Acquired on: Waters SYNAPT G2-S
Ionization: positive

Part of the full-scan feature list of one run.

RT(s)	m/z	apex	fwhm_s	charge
7	92.967	4.5e2	6	-
7	843.682	4.4e2	8	-
8	122.020	5.1e2	4	-
8	396.210	3.9e2	7	-
9	391.283	6.8e2	8	-
9	483.368	4.7e2	8	-
10	565.516	5.2e2	10	-
10	694.634	3.8e2	6	-
14	250.899	8.0e2	7	-
16	831.677	6.0e2	7	-
16	301.140	5.7e2	8	-
16	524.474	4.9e2	9	-
16	393.295	4.5e2	7	-
19	180.868	3.7e3	6	-
19	267.899	3.2e3	5	-
19	125.965	2.3e3	4	-
20	307.096	8.6e3	7	-
20	137.964	7.9e3	8	-
20	226.872	7.7e3	6	-
20	254.868	6.0e3	8	-
20	225.865	5.4e3	9	-
20	399.122	4.9e3	7	-
20	108.962	3.6e3	6	-
20	441.801	3.6e3	5	-
20	245.865	3.0e3	6	-
20	93.975	2.9e3	8	-
20	112.967	2.8e3	9	-
20	398.843	2.7e3	5	-
20	272.879	2.6e3	6	-
20	313.060	2.6e3	7	-
20	186.900	2.5e3	7	-
20	427.118	2.4e3	8	-
20	158.096	2.4e3	5	-
20	451.199	2.4e3	7	-
20	426.838	2.4e3	5	-
20	221.895	2.1e3	5	-
20	213.865	2.0e3	6	-
20	96.938	1.9e3	7	-
20	295.895	1.7e3	5	-
22	520.332	8.8e3	9	1
22	526.394	8.4e3	9	-
22	230.890	8.1e3	8	-
22	615.452	7.9e3	10	2
22	658.473	7.4e3	9	-
22	748.540	6.8e3	8	1
22	659.478	6.2e3	9	2
22	98.962	6.2e3	11	-
22	327.201	5.9e3	9	-
22	484.383	5.7e3	7	-
22	246.862	5.6e3	7	-
22	527.398	5.3e3	9	-
22	652.410	5.1e3	9	1
22	482.368	4.7e3	8	1
22	637.468	4.6e3	10	2
22	593.440	4.5e3	10	2
22	702.498	4.1e3	10	-
22	638.394	4.1e3	8	1
22	307.129	3.8e3	8	-
22	139.988	3.7e3	11	-
22	681.492	3.7e3	10	2
22	682.421	3.4e3	9	-
22	549.413	3.2e3	9	-
22	388.253	3.2e3	8	-
22	109.970	3.0e3	9	-
22	726.447	3.0e3	8	-
22	100.957	2.9e3	11	-
22	481.218	2.8e3	8	-
22	594.368	2.8e3	7	-
22	848.515	2.8e3	8	1
22	579.425	2.7e3	10	2
22	590.425	2.6e3	8	-
22	836.593	2.6e3	8	-
22	383.128	2.5e3	8	-
22	546.399	2.5e3	7	-
22	250.177	2.5e3	11	-
22	722.505	2.5e3	10	-
22	490.284	2.5e3	9	-
22	550.343	2.4e3	7	-
22	511.383	2.4e3	7	-
22	337.181	2.4e3	8	-
22	667.477	2.4e3	8	-
22	156.890	2.3e3	11	-
22	689.491	2.3e3	9	-
22	179.086	2.3e3	7	-
22	141.959	2.3e3	11	-
22	370.269	2.3e3	10	-
22	760.461	2.3e3	6	-
22	577.342	2.2e3	10	-
22	533.317	2.2e3	8	-
22	623.452	2.2e3	10	2
22	95.086	2.2e3	9	-
22	788.608	2.1e3	8	-
22	263.138	2.1e3	5	-
22	365.207	2.1e3	11	-
22	182.962	2.0e3	6	-
22	876.530	2.0e3	7	-
22	562.915	2.0e3	9	-
22	312.326	1.9e3	8	-
22	194.936	1.9e3	12	-
22	458.787	1.8e3	6	-
